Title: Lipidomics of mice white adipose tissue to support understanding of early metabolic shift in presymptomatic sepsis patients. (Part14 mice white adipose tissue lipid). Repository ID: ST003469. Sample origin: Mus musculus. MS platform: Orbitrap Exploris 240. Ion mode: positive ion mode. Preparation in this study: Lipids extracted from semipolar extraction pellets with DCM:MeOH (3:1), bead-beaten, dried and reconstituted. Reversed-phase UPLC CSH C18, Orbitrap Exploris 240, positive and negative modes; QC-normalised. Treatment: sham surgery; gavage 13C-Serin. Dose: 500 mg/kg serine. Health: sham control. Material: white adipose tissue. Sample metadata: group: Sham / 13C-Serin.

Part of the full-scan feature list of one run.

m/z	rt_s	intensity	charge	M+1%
774.603	831	1.4e6	1	57
606.582	831	1.4e6	1	40
664.624	832	5.5e6	1	48
624.592	832	1.9e6	1	51
582.546	832	1.6e6	1	58
669.543	832	9.3e5	-	-
1026.193	832	5.6e6	1	100
812.680	832	2.8e6	-	-
761.569	832	2.8e6	1	61
850.632	832	2.0e6	1	74
646.577	832	1.8e6	-	-
565.519	832	1.7e6	1	42
768.614	832	1.5e6	1	44
777.543	832	1.4e6	1	56
686.606	832	9.0e5	1	50
629.552	832	8.0e5	1	40
1082.255	832	7.9e5	1	104
723.633	833	4.0e6	-	-
798.662	833	1.7e6	-	-
698.255	833	1.3e6	1	63
800.680	834	4.0e6	-	-
628.603	834	2.5e6	1	48
668.593	834	2.4e6	1	41
719.703	834	1.9e6	1	48
706.635	834	4.5e6	1	52
749.570	834	4.0e6	1	53
827.700	834	2.5e6	1	77
824.616	834	2.2e6	1	62
848.676	834	1.8e6	1	73
765.542	834	1.7e6	1	52
658.614	834	1.7e6	1	46
722.528	834	1.3e6	-	-
671.501	834	1.3e6	1	55
603.497	834	9.4e5	-	-
842.710	834	8.0e5	-	-
655.528	835	5.1e6	1	46
676.624	835	3.7e6	1	64
698.606	835	2.4e6	1	42
774.638	835	2.3e6	1	71
1130.349	835	1.9e6	1	93
620.598	835	1.3e6	-	-
596.598	835	8.6e5	-	-
1249.375	836	6.4e6	1	102
1248.374	836	4.9e6	-	-
804.648	836	3.7e6	1	49
1074.288	836	2.7e6	1	106
708.509	836	1.8e6	1	49
1221.162	836	1.2e6	-	-
299.062	836	7.4e5	-	-
679.528	836	7.2e5	-	-
691.528	836	5.7e6	1	43
1262.380	836	5.1e6	1	112
1261.372	836	2.4e6	-	-
1136.253	836	2.4e6	1	53
707.501	836	2.2e6	-	-
1190.314	836	2.0e6	1	103
1134.254	836	1.9e6	1	87
1241.274	836	1.9e6	1	100
728.619	836	1.7e6	-	-
589.480	836	1.2e6	-	-
823.667	836	1.1e6	-	-
1118.242	836	1.1e6	-	-
341.305	836	1.0e6	-	-
1247.357	836	9.3e5	-	-
1174.303	836	9.2e5	-	-
1116.244	836	8.8e5	1	92
626.607	836	7.9e5	-	-
714.604	837	4.0e6	1	44
738.550	837	2.6e6	-	-
742.636	837	2.3e6	1	46
584.525	837	2.0e6	1	23
395.352	837	1.5e6	-	-
850.689	837	1.1e6	1	63
892.679	837	1.1e6	1	63
784.643	837	8.8e5	1	61
820.703	837	8.1e5	-	-
355.285	837	7.5e5	-	-
702.603	838	4.9e6	1	53
907.696	838	3.8e6	1	71
716.618	838	1.7e6	1	43
775.586	838	1.5e6	-	-
929.677	838	1.5e6	1	63
860.638	838	9.8e5	1	46
605.551	838	8.4e5	1	40
1096.398	838	5.0e6	1	83
701.512	838	4.9e6	-	-
564.644	838	4.8e6	1	37
240.269	838	2.2e6	-	-
1236.177	838	1.8e6	1	114
1272.035	838	1.8e6	1	64
1293.240	838	1.6e6	-	-
828.650	838	1.6e6	1	47
1082.369	838	1.5e6	1	91
703.526	838	1.5e6	1	47
764.636	838	1.4e6	1	61
1068.364	838	1.3e6	1	96
670.577	838	1.2e6	-	-
1081.362	838	1.1e6	-	-
643.531	838	9.9e5	1	40
791.557	838	9.1e5	-	-
898.653	838	8.2e5	1	76
1383.290	838	8.1e5	1	104
712.588	838	8.0e5	-	-
796.702	838	7.2e5	-	-
646.578	839	6.1e6	1	46
1236.035	839	3.2e6	1	66
607.530	839	3.1e6	1	47
1056.277	839	3.0e6	1	91
389.305	839	2.1e6	-	-
365.269	839	2.0e6	1	34
694.633	839	1.5e6	-	-
1113.339	839	1.4e6	1	78
570.546	839	9.9e5	-	-
708.648	839	8.5e5	-	-
1324.323	839	8.2e5	1	45
1296.236	839	7.4e5	-	-
830.663	839	3.2e6	1	46
615.496	839	1.8e6	-	-
381.300	839	1.7e6	-	-
854.664	839	1.3e6	1	76
1112.340	839	1.0e6	-	-
799.664	839	1.0e6	-	-
800.613	839	9.6e5	1	48
854.723	839	7.9e5	-	-
860.327	840	2.2e6	1	81
1342.077	840	1.9e6	1	71
429.300	840	9.1e5	-	-
853.632	840	6.9e5	-	-
710.666	841	4.2e6	1	53
1450.131	841	3.6e6	1	95
848.675	841	3.4e6	1	64
800.679	841	2.9e6	-	-
814.687	841	2.0e6	-	-
1449.119	841	1.5e6	-	-
904.739	841	1.3e6	-	-
859.727	841	1.1e6	1	52
654.639	841	9.2e5	1	54
1232.272	842	5.1e6	1	114
880.680	842	3.1e6	1	57
1140.733	842	2.4e6	1	58
1130.347	842	2.3e6	1	92
763.662	842	2.2e6	-	-
807.727	842	1.9e6	-	-
831.700	842	1.2e6	1	70
718.633	842	9.4e5	1	48
1067.643	842	9.1e5	1	76
596.597	842	2.3e6	1	35
666.686	842	1.8e6	1	38
594.524	842	1.2e6	1	55
1074.286	843	3.7e6	1	102
593.598	843	2.9e6	1	47
727.526	843	8.9e5	-	-
692.619	843	5.3e6	1	55
681.543	843	3.7e6	1	50
711.554	843	3.3e6	-	-
688.622	843	2.5e6	-	-
517.461	843	2.0e6	-	-
692.656	843	1.4e6	1	53
781.631	843	1.2e6	-	-
565.566	843	7.5e5	-	-
616.500	843	7.2e5	-	-
652.625	844	5.2e6	1	45
240.269	844	3.1e6	-	-
1356.089	844	3.0e6	1	115
203.179	844	2.8e6	-	-
619.529	844	2.0e6	-	-
653.549	844	2.0e6	-	-
480.477	844	1.9e6	-	-
620.532	844	1.4e6	-	-
769.574	844	1.2e6	-	-
672.593	844	1.1e6	-	-
696.610	844	1.0e6	-	-
300.145	844	9.3e5	-	-
881.742	844	8.1e5	-	-
463.451	845	4.3e6	1	44
782.632	845	3.7e6	1	74
613.558	845	2.2e6	1	30
622.576	845	7.8e5	-	-
733.505	845	2.2e6	-	-
1135.254	845	1.9e6	1	82
569.514	845	1.5e6	-	-
799.542	845	1.5e6	-	-
1330.228	845	1.3e6	-	-
477.394	846	5.9e6	1	27
634.612	846	3.0e6	1	31
1447.191	846	2.9e6	1	126
1327.226	846	2.4e6	1	114
680.654	846	1.9e6	-	-
1468.123	846	1.7e6	1	139
1395.060	846	1.4e6	1	124
805.555	846	1.3e6	-	-
674.607	846	8.9e5	-	-
1332.225	846	8.8e5	-	-
221.190	846	8.4e5	-	-
295.227	846	8.1e5	-	-
227.448	846	7.4e5	-	-
856.679	847	3.9e6	1	54
203.086	847	3.5e6	-	-
868.677	847	2.5e6	-	-
1380.207	847	2.5e6	-	-
1172.306	847	2.4e6	1	108
586.541	847	2.0e6	1	37
257.211	847	1.3e6	-	-
285.243	847	1.1e6	-	-
737.712	847	6.0e6	1	43
1401.184	847	4.5e6	1	104
803.698	847	3.5e6	-	-
608.599	847	2.7e6	1	36
764.638	847	1.2e6	-	-
918.694	848	6.2e6	1	67
1326.227	848	1.6e6	-	-
1383.290	848	1.1e6	1	88
568.565	848	8.8e5	-	-
1375.169	848	8.1e5	-	-
682.487	848	6.9e5	-	-
684.650	848	6.9e5	-	-
706.635	849	4.0e6	1	49
718.635	849	3.9e6	1	45
798.683	849	3.3e6	1	62
690.602	849	2.7e6	1	54
704.618	849	2.6e6	1	56
678.640	849	2.4e6	1	49
341.305	849	2.3e6	-	-
645.544	849	1.7e6	1	40
683.501	849	1.6e6	1	38
818.719	849	1.6e6	-	-
958.726	849	1.4e6	1	63
711.697	849	1.3e6	-	-
1176.211	849	6.0e6	-	-
667.528	849	4.4e6	1	50
1232.272	849	3.6e6	1	118
660.591	849	2.7e6	1	56
832.738	849	2.1e6	1	48
1181.207	849	1.7e6	1	49
708.512	849	1.3e6	1	60
722.528	849	1.2e6	1	57
888.303	849	1.0e6	1	79
1226.303	849	9.5e5	1	54
730.636	849	9.0e5	-	-
680.583	849	8.4e5	1	62
725.647	849	8.2e5	-	-
719.602	849	7.3e5	-	-
716.618	849	7.2e5	-	-
779.559	850	6.3e6	1	49
832.240	850	6.2e6	1	78
880.739	850	5.7e6	1	80
688.586	850	4.3e6	-	-
829.632	850	3.0e6	1	51
769.574	850	2.3e6	1	42
697.541	850	1.8e6	-	-
679.527	850	1.6e6	1	42
852.708	850	1.5e6	1	53
866.722	850	1.3e6	1	61
728.617	850	1.2e6	-	-
845.606	850	7.8e5	-	-
681.543	850	7.6e5	1	64
721.653	850	6.8e5	-	-
966.227	851	2.9e6	1	87
841.715	851	2.4e6	1	77
856.725	851	2.0e6	1	53
690.640	851	1.8e6	1	42
812.677	851	1.7e6	-	-
691.528	851	1.4e6	-	-
707.500	851	7.3e5	-	-
612.556	851	4.8e6	-	-
755.615	851	3.4e6	-	-
1140.734	851	2.6e6	1	90
792.708	851	1.7e6	1	43
840.645	851	1.3e6	1	48
617.512	851	1.3e6	1	37
595.530	851	1.1e6	1	35
761.570	851	1.0e6	-	-
850.691	851	9.9e5	1	54
533.493	851	9.8e5	-	-
817.301	851	8.9e5	-	-
1084.672	851	8.7e5	-	-
1385.289	851	8.1e5	-	-
984.742	851	7.9e5	-	-
1323.398	852	4.1e6	1	90
749.571	852	4.0e6	1	47
1322.394	852	3.1e6	-	-
1317.294	852	2.4e6	1	67
1067.644	852	2.0e6	1	77
765.543	852	1.4e6	1	52
795.590	852	8.1e5	-	-
896.637	852	6.8e5	-	-
1336.397	853	4.2e6	1	115
837.682	853	2.6e6	-	-
1335.391	853	1.8e6	-	-
1315.293	853	1.5e6	1	115
892.677	853	7.5e5	-	-
874.653	853	5.5e6	1	56
830.725	853	4.7e6	1	54
379.284	853	2.2e6	1	26
1264.067	853	2.2e6	-	-
779.615	853	2.1e6	1	57
1320.092	854	3.7e6	1	85
621.545	854	3.4e6	1	43
1240.066	854	2.1e6	1	88
866.660	854	2.0e6	1	52
708.649	854	1.2e6	1	52
203.081	854	1.2e6	-	-
401.363	854	7.2e5	-	-
684.614	854	6.9e5	-	-
828.693	855	6.4e6	1	46
1376.118	855	3.6e6	1	87
1296.096	855	2.9e6	1	92
850.674	855	1.8e6	1	50
920.709	855	1.6e6	1	61
313.274	855	1.6e6	-	-
439.379	855	1.3e6	1	41
695.523	855	1.2e6	-	-
710.666	855	9.0e5	-	-
551.540	855	7.3e5	-	-
810.683	855	7.0e5	-	-
1216.064	855	3.3e6	1	66
635.501	855	1.7e6	1	50
597.545	855	1.4e6	1	62
1440.149	855	9.3e5	1	124
712.645	855	8.0e5	-	-
876.651	856	2.2e6	1	52
1428.150	856	1.6e6	1	85
701.592	856	1.1e6	-	-
687.513	856	8.1e5	-	-
750.408	856	7.2e5	-	-
799.659	856	7.1e5	-	-
902.795	857	5.1e6	1	72
629.565	857	2.4e6	1	42
700.588	857	1.6e6	-	-
1266.258	857	1.5e6	1	116
611.555	857	1.2e6	-	-
916.677	857	1.1e6	1	43
1329.227	857	1.0e6	-	-
1348.124	857	9.8e5	-	-
907.754	857	9.6e5	-	-
958.858	857	8.6e5	1	81
735.655	857	7.9e5	-	-
668.652	857	4.4e6	1	51
1117.245	857	3.6e6	1	100
1057.277	857	2.8e6	1	79
1056.275	857	2.5e6	-	-
805.632	857	9.8e5	1	49
636.629	857	7.8e5	-	-
365.320	858	2.0e6	1	27
781.630	858	1.4e6	-	-
1120.240	858	1.2e6	-	-
738.606	858	8.3e5	-	-
1171.418	858	4.8e6	1	100
1170.417	858	4.0e6	-	-
1156.384	858	2.2e6	1	105
1155.382	858	1.9e6	-	-
1142.382	858	1.6e6	1	109
695.559	858	1.4e6	1	51
669.544	858	1.2e6	-	-
584.561	858	7.8e5	-	-
655.527	859	4.8e6	1	43
690.602	859	4.5e6	1	52
767.616	859	2.7e6	-	-
789.602	859	2.6e6	1	58
1130.294	859	2.0e6	1	101
805.576	859	1.2e6	1	48
671.502	859	1.2e6	1	34
1187.357	859	9.0e5	1	92
610.614	859	7.2e5	-	-
744.592	860	6.2e6	1	57
838.691	860	2.3e6	1	57
840.707	860	2.1e6	-	-
826.693	860	1.7e6	-	-
727.570	860	1.6e6	1	48
605.512	860	1.1e6	1	53
749.546	860	9.3e5	1	53
843.646	860	8.2e5	-	-
1186.359	860	6.9e5	-	-
819.725	860	2.3e6	-	-
600.556	860	2.1e6	1	40
739.729	860	1.2e6	1	46
697.517	860	8.7e5	1	55
894.754	860	7.3e5	1	73
583.530	860	6.7e5	-	-
772.682	861	3.8e6	1	57
721.575	861	3.4e6	1	47
681.543	861	2.7e6	1	54
820.738	861	2.5e6	1	56
732.650	861	2.0e6	1	47
828.648	861	1.6e6	1	57
717.543	861	1.5e6	1	52
716.653	861	1.5e6	1	48
808.646	861	1.4e6	1	50
656.619	861	1.4e6	1	53
463.415	861	1.2e6	1	34
662.606	861	1.1e6	1	47
738.548	861	9.6e5	-	-
740.617	861	7.1e5	-	-
733.518	861	6.8e5	-	-
670.611	862	6.1e6	1	46
630.619	862	5.7e6	1	44
694.671	862	5.3e6	1	44
640.624	862	4.5e6	1	49
721.718	862	4.5e6	1	67
744.652	862	1.6e6	1	44
